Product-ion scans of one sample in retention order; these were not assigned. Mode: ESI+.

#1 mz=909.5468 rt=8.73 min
184.0734 710
186.0812 105
227.1392 40
282.2863 43
283.0190 999
285.0282 88
287.9921 55
288.2411 42
305.1414 46
305.9823 60
339.2867 48
341.2970 107
342.3032 65
383.2547 42
443.2637 42
562.3541 39
568.1785 45
592.5325 46
593.4930 48
595.3544 70
605.5455 45
627.5351 110
628.5284 51
629.5443 230
629.6973 40
630.5497 92
631.5820 39
632.5681 49
649.5222 144
650.5289 95
653.5482 41
734.9338 39
813.5744 43
907.5275 94
907.7159 90
909.5414 401

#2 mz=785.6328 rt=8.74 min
184.0749 999
185.0784 33
339.2905 88
603.5369 195
604.5420 44
605.5494 135

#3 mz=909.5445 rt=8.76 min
86.0970 49
109.1036 48
124.0448 47
124.9975 53
154.1368 77
184.0759 699
185.0731 93
187.0793 57
201.0939 61
268.2599 64
283.0213 999
284.0296 77
301.0364 58
302.9932 64
341.3063 58
342.3047 54
354.3096 50
409.2285 48
437.2334 41
476.2425 43
478.2641 61
533.3012 51
561.5482 60
627.5246 120
628.5340 162
629.5532 157
649.5135 221
650.5278 159
653.5510 60
747.5043 47
748.4902 40
810.4567 55
829.4852 42
906.7280 81
907.7262 61
909.5408 231

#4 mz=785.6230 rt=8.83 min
184.0742 999
185.0765 31
339.2882 110
603.5344 208
604.5385 40
605.5496 121

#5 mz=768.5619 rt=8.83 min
120.9647 57
146.9842 33
157.0822 35
164.0197 32
181.0833 46
184.0750 999
186.0759 38
195.0035 72
210.1562 31
264.2659 51
310.3074 37
317.1611 36
361.2660 81
362.2775 87
389.3079 48
390.2920 33
435.3848 43
463.3410 33
505.3362 35
577.5180 76
587.5350 58
603.5406 33
605.5582 62
625.5873 55
627.5417 33
628.5840 91
629.5425 131
630.5444 57
631.5633 162
631.6768 33
711.5397 67
712.5344 33
725.5119 107
733.6520 35
766.4562 45
768.5559 64

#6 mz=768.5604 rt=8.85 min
86.1002 56
94.0791 41
119.0849 37
123.1201 57
137.0624 68
145.9988 33
146.9828 60
164.0114 72
171.1049 34
184.0754 999
186.0726 47
195.0030 63
199.1380 46
203.1735 34
230.2138 40
238.1087 37
265.2581 32
274.2926 31
281.1430 33
306.2748 36
308.3237 31
312.3323 32
451.2875 35
492.4120 43
577.5308 94
578.5284 60
581.5448 37
605.5515 45
625.5632 33
627.5548 118
629.5498 97
630.6276 43
631.5671 110
711.5140 34
725.5192 52
768.5553 107

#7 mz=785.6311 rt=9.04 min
184.0747 999
185.0766 58
339.2899 70
603.5343 153
604.5320 34
605.5507 111

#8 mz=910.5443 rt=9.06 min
95.0875 91
98.9882 48
177.1181 59
181.0790 59
184.0766 999
186.0746 63
204.0631 53
283.0204 814
284.0184 101
284.0510 61
342.3123 48
388.1618 45
436.3840 53
477.3519 65
514.2370 51
524.1856 59
534.2836 65
564.5446 66
582.4095 45
612.1802 62
625.2739 58
627.5435 181
629.5344 107
630.5558 160
631.5743 121
649.5179 200
650.5123 58
654.5823 49
668.5073 50
673.5713 53
772.5104 67
819.4028 59
906.7312 65
907.7261 106
908.7182 61
910.5399 162

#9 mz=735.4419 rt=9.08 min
97.1042 38
142.1158 30
177.1697 41
184.0750 670
185.0799 68
294.3145 35
309.3005 45
323.1543 72
324.1513 53
339.2883 68
340.2904 122
341.2932 30
365.1494 36
379.2093 58
380.2105 69
380.2475 32
392.3043 61
405.2989 36
412.2465 32
471.2335 49
490.2121 56
491.2091 38
527.3001 40
529.2749 31
546.2964 55
549.2988 38
552.5087 30
590.5701 81
591.5323 134
591.5718 226
592.5334 71
592.5662 101
593.5499 38
593.5899 58
695.5017 52
735.4406 999

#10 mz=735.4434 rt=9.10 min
97.1021 28
129.0930 22
129.1291 23
141.1619 26
142.1278 23
184.0749 354
185.0817 35
219.1771 24
243.1665 22
293.2857 22
308.3013 31
313.2748 27
323.1526 40
325.1519 23
337.2708 20
339.2850 44
340.2929 52
379.2111 49
380.2183 34
381.2275 29
381.2960 57
392.3235 24
394.3093 21
409.1496 24
415.1859 22
415.3480 22
491.2143 21
546.2776 35
590.5608 95
590.6526 28
591.5701 188
592.5406 43
592.5770 66
593.5809 50
733.4281 42
735.4448 999

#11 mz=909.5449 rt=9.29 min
124.9988 54
184.0745 999
185.0721 80
188.1101 78
228.2031 69
229.1434 58
235.0963 50
251.0873 53
253.1133 55
271.2471 57
283.0188 699
284.0359 55
285.1257 63
286.9911 65
301.2128 60
341.1622 80
349.3125 49
367.1461 45
516.8480 51
588.5486 48
605.5389 49
606.5579 70
622.1554 49
628.5367 107
629.5386 264
630.5474 72
631.5633 136
632.5740 44
649.5191 156
651.5506 52
788.6127 51
850.6698 51
889.5237 58
906.7333 215
907.7357 59
909.5442 288

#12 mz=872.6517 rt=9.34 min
146.9816 40
184.0742 999
813.5790 101
814.5887 56
815.6008 55
817.6028 42

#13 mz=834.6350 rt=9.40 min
149.1350 58
176.1464 48
184.0748 999
185.0853 83
186.0795 65
203.1786 107
207.9956 114
361.2714 543
363.2875 75
371.3641 59
387.2926 84
417.3338 61
472.3468 62
474.3623 85
595.4034 48
605.5367 51
620.5555 51
651.5314 83
651.5690 58
652.5936 92
653.5474 135
653.5889 74
693.6177 163
694.6199 51
695.6279 88
745.4668 67
747.5019 115
775.5671 62
776.5848 117
777.5247 84
777.6006 75
778.5999 83
830.7015 90
831.7010 134
832.6972 66
834.6348 101

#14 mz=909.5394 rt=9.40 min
118.0854 57
145.9985 54
146.9829 60
178.1194 54
184.0738 999
185.1210 60
213.1544 55
250.2565 57
283.0183 494
305.9804 44
341.3034 46
526.1741 55
565.5758 46
566.5612 44
588.4371 44
588.5570 44
593.4642 62
605.5431 59
623.5166 50
627.5577 91
628.5217 128
629.5388 131
630.5759 121
631.5506 97
649.4998 95
725.5461 47
765.4243 45
794.6205 46
856.5901 53
868.4954 46
895.3255 50
906.7169 218
906.7903 52
907.5309 75
907.7332 174
909.5526 173

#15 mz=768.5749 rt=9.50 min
83.0507 49
110.1069 41
120.9636 50
123.1156 51
146.9832 49
147.0842 49
148.1217 48
164.0117 107
184.0744 999
185.0829 72
195.0058 43
197.0823 61
211.0945 49
227.2012 105
245.2284 40
259.2428 43
337.2822 45
339.2919 58
341.3155 50
355.3178 44
361.2719 134
362.2727 67
368.3326 39
406.3088 68
577.5012 54
578.5163 47
605.5463 101
627.5460 73
628.5335 67
629.5480 89
630.5444 58
631.5629 264
709.5200 71
711.5200 79
725.5018 159
766.5524 63

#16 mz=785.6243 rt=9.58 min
184.0742 999
185.0770 43
339.2897 88
603.5339 127
605.5497 128

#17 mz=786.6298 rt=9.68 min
184.0746 999
185.0753 36
339.2894 110
603.5339 109
604.5384 35
605.5515 337
606.5512 41

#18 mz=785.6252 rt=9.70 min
125.0006 31
184.0747 999
185.0759 34
337.2742 31
339.2892 103
603.5366 96
605.5464 101

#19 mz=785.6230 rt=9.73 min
184.0746 999
339.2908 127
389.3017 32
603.5330 87
604.5385 39
605.5466 175

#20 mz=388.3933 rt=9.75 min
91.0572 424
91.0803 66
99.0461 37
101.0609 70
111.0461 74
129.0632 36
149.0251 231
175.1522 34
178.1134 33
194.1171 40
226.0450 41
243.0912 30
284.1525 37
296.3322 999
297.3363 137
299.2119 32
342.2083 42
388.3969 297

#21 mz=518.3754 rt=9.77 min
249.0710 31
305.1302 252
361.1920 999
362.1974 190
417.2540 399
418.2604 96
473.3145 179
474.3219 67

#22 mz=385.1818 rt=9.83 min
91.0575 325
101.0615 52
119.0849 52
123.1165 64
139.1056 83
161.1311 72
175.1446 68
181.0852 49
203.1050 71
207.1061 62
215.1047 70
231.1048 71
252.9773 41
267.1204 74
296.3307 999
302.1486 48
317.1930 64
383.3250 53

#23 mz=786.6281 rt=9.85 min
184.0748 999
185.0768 56
339.2885 101
603.5350 71
604.5328 42
605.5487 313
606.5507 52

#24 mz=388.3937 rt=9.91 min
79.0604 36
91.0568 518
92.0575 59
105.0707 31
141.0898 41
296.3326 999
297.3362 151
388.3948 609

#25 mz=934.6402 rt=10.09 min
184.0757 66
219.1751 143
415.1772 340
416.1815 158
471.2365 640
472.2445 167
527.3042 988
528.3022 411
563.2250 106
564.2253 72
581.2415 601
581.3002 62
582.2392 124
583.2653 64
583.3615 251
619.2891 204
637.3015 999
638.3019 283
639.4259 195
675.3487 208
676.3575 183
677.3568 62
693.3626 627
694.3677 292
695.3616 84
731.4153 224
732.4184 205
749.4246 999
750.4339 426
751.4313 195
787.5004 60
805.5020 242
806.5023 93
861.5386 62
899.5886 63
934.6357 337

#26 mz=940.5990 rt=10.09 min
235.1681 29
251.1639 23
283.0162 20
324.1927 28
452.3313 19
472.2471 29
527.2849 27
527.3266 20
528.3083 82
529.3134 62
530.3023 18
563.2365 24
565.2336 20
566.2642 19
577.5137 27
582.2603 22
583.2525 41
584.2425 22
638.3020 67
639.2988 68
676.3621 34
677.3530 39
695.3843 23
696.3613 31
708.4980 22
749.4272 21
751.4625 23
775.5400 18
787.4872 20
795.5764 20
936.7935 21
937.5710 29
937.6328 22
938.2164 21
938.5898 21
940.5963 999

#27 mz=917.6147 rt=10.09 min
143.0720 48
259.1702 147
260.1696 104
323.1852 54
415.1763 866
416.1850 181
433.1869 62
471.2367 819
472.2420 203
473.2460 76
527.3002 999
528.3059 344
529.3112 133
563.2318 380
564.2209 124
581.2385 998
582.2461 150
583.2468 93
583.3543 67
584.3719 69
619.2907 305
620.2994 126
637.3012 520
638.3056 264
639.3080 64
639.4227 123
675.3463 249
676.3663 107
693.3685 281
694.3739 110
695.3717 46
731.4197 226
732.4225 208
749.4219 249
787.4965 54
899.6246 51

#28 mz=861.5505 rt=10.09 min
179.1190 51
184.0741 522
185.0865 59
186.0785 82
207.9950 54
264.2652 58
272.2391 49
283.0405 50
345.1802 59
361.2809 72
387.2882 102
415.1743 999
416.1780 218
471.2369 662
472.2373 151
473.2443 74
527.3022 536
528.3015 210
529.3123 96
563.2266 266
564.2294 97
564.2791 61
581.2446 291
582.2449 142
583.3588 118
605.5504 71
619.2864 152
620.2877 147
637.3018 173
675.3514 290
676.3569 122
731.4124 124
732.4235 87
857.7131 49
858.7302 79
859.5220 59

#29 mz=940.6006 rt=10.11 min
99.0473 21
203.1385 16
220.1826 17
381.1992 15
415.1761 16
416.1772 33
418.1942 20
471.2355 26
527.2963 34
528.3023 37
529.2916 17
550.4177 17
564.2336 14
582.2483 25
583.2441 21
583.4075 21
585.3731 19
603.4178 13
620.2904 23
621.3040 27
622.2957 22
637.2979 20
639.3197 42
642.4357 21
694.3735 55
695.3704 21
696.3737 20
750.4312 22
751.4475 42
845.5438 17
936.6494 14
937.5731 47
937.8609 17
938.5862 34
938.6899 15
940.5998 999

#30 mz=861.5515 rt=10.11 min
163.1161 110
184.0753 692
386.2765 87
387.2943 119
389.3037 69
415.1773 976
416.1821 247
417.1808 144
418.1968 61
471.2379 999
472.2427 117
527.2999 759
528.3091 310
563.2188 176
564.2235 155
565.2286 96
581.2350 524
582.2509 69
583.2522 155
583.3559 233
584.3497 110
619.2872 117
620.3983 76
621.2975 70
637.2927 504
638.3231 103
639.3068 123
675.3511 187
675.4248 80
676.3558 118
693.3472 159
731.4105 379
732.4224 137
749.4326 94
857.7787 79
859.7245 69

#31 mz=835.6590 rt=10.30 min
105.0709 76
123.0902 74
148.1226 95
164.0060 59
164.9869 68
184.0723 353
207.9971 101
209.0043 61
212.9563 63
339.2971 64
341.2989 73
361.2740 999
361.3453 72
362.2759 183
362.3337 77
365.1551 99
389.3058 152
390.3107 85
441.2353 82
474.3796 116
605.5571 132
605.6257 69
650.6042 74
652.5424 81
652.6008 230
653.6050 89
655.5696 92
695.6391 243
697.6485 60
728.9926 83
747.4929 155
776.5813 177
777.5873 219
816.6596 61
833.6287 81
835.6689 215

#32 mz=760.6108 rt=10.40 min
96.0586 40
135.1185 30
139.1107 35
184.0742 999
186.0859 37
308.2914 38
309.3018 46
313.2759 44
322.3447 64
333.1974 37
338.2726 56
339.2916 300
340.2911 91
341.2917 47
367.3221 43
375.2191 30
541.2798 35
545.4528 30
577.5149 73
577.6136 31
578.5356 39
591.5621 37
616.6063 37
617.5913 116
619.5634 32
643.3982 35

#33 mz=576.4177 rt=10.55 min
113.0614 45
123.0820 35
137.0609 51
146.1203 51
163.1123 43
191.0743 42
195.1361 36
201.1364 35
223.1670 38
251.0407 31
278.1848 49
294.1435 33
307.1105 361
316.2484 35
327.1832 44
329.1560 34
340.2300 32
353.1392 32
363.1731 999
364.1721 214
366.1743 39
381.1743 47
385.3216 35
406.2661 34
415.3590 42
419.2346 325
420.2033 32
420.2402 124
457.3481 35
475.3053 89
516.4079 38
529.4542 33
541.4995 31
557.5006 34
573.5068 77
574.4975 83

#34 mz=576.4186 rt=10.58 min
251.0498 65
307.1093 390
308.1136 119
363.1734 999
364.1755 238
419.2335 459
420.2393 107
475.2947 124
476.3004 71
573.4954 74

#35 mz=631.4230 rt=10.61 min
102.0439 41
107.0485 68
123.0393 46
123.1217 57
167.1107 81
180.0633 64
181.0911 73
193.1361 74
207.1104 60
211.1346 47
245.2218 48
247.1709 51
256.1233 41
266.2862 177
267.0294 65
268.3006 999
269.3139 100
277.0998 48
284.2892 44
286.3093 75
301.1620 66
338.1377 47
343.1055 65
349.3441 95
355.0580 44
369.1771 48
377.0855 45
409.2217 46
420.2479 55
448.1451 42
515.4542 58
517.4016 55
531.4650 43
616.6380 232
628.6034 49

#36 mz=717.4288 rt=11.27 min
137.1057 54
151.1138 38
193.1612 43
233.1505 36
339.2886 108
364.1759 49
365.1800 59
441.2140 124
497.2781 999
498.2817 314
499.2868 79
717.4217 315

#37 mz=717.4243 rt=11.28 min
339.2811 32
340.2897 31
441.2176 65
497.2771 999
498.2788 270
499.2845 49
515.2893 32
717.4254 264

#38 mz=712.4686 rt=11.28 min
137.0954 85
151.1161 337
152.1168 180
163.1170 52
165.0892 89
193.1595 650
194.1603 65
221.1555 229
222.1581 52
255.1122 70
295.1168 78
307.1096 299
308.1136 117
363.1730 999
364.1781 309
365.1763 149
371.2034 57
381.1761 65
395.2283 55
397.1958 68
419.2346 714
420.2330 207
421.2371 67
441.2085 69
475.2946 914
476.2987 296
482.7237 54
497.2921 131
583.3061 81
609.4304 59
611.3848 57
621.3730 55
627.6002 55
653.2570 53
664.4531 53
695.4398 91

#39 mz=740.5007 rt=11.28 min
109.1032 106
119.0844 83
121.1058 122
137.0946 88
146.9822 87
151.1135 183
164.0092 122
181.0865 78
184.0815 72
187.0383 92
193.1588 177
221.1525 210
280.3001 72
293.1334 97
298.3128 73
302.2190 91
307.1118 80
325.1144 79
349.2043 78
351.1837 78
357.3115 82
363.1723 999
364.1728 188
389.3060 101
419.2314 948
420.2338 201
437.2227 133
441.2386 88
475.2226 90
475.2914 704
476.2985 146
520.3606 160
565.3237 77
601.5466 87
695.5058 88
738.5511 91

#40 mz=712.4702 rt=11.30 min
95.0853 58
109.1025 55
121.0991 87
137.0986 76
137.1272 52
151.1118 289
165.0912 184
193.1579 672
194.1623 40
207.0987 39
221.1504 171
222.1575 131
239.0813 36
251.0476 99
255.1273 51
285.1278 38
307.1053 428
327.2870 39
339.2880 83
363.1719 999
364.1773 218
365.1750 89
381.1910 78
419.2362 798
420.2377 179
453.1978 52
471.1879 37
475.2923 312
476.2938 55
497.2748 131
509.2693 40
517.3757 45
557.5438 50
589.5842 53
639.3691 37
693.4567 39

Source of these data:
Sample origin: Homo sapiens
Mass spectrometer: maXis
Sample: a blank or control run
Clinical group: cystic fibrosis
Extract: ethyl acetate and methanol
Material: sputum
Method: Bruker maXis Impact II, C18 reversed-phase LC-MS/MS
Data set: Longitudinal CF Sputum Samples
Keywords: Cystic Fibrosis
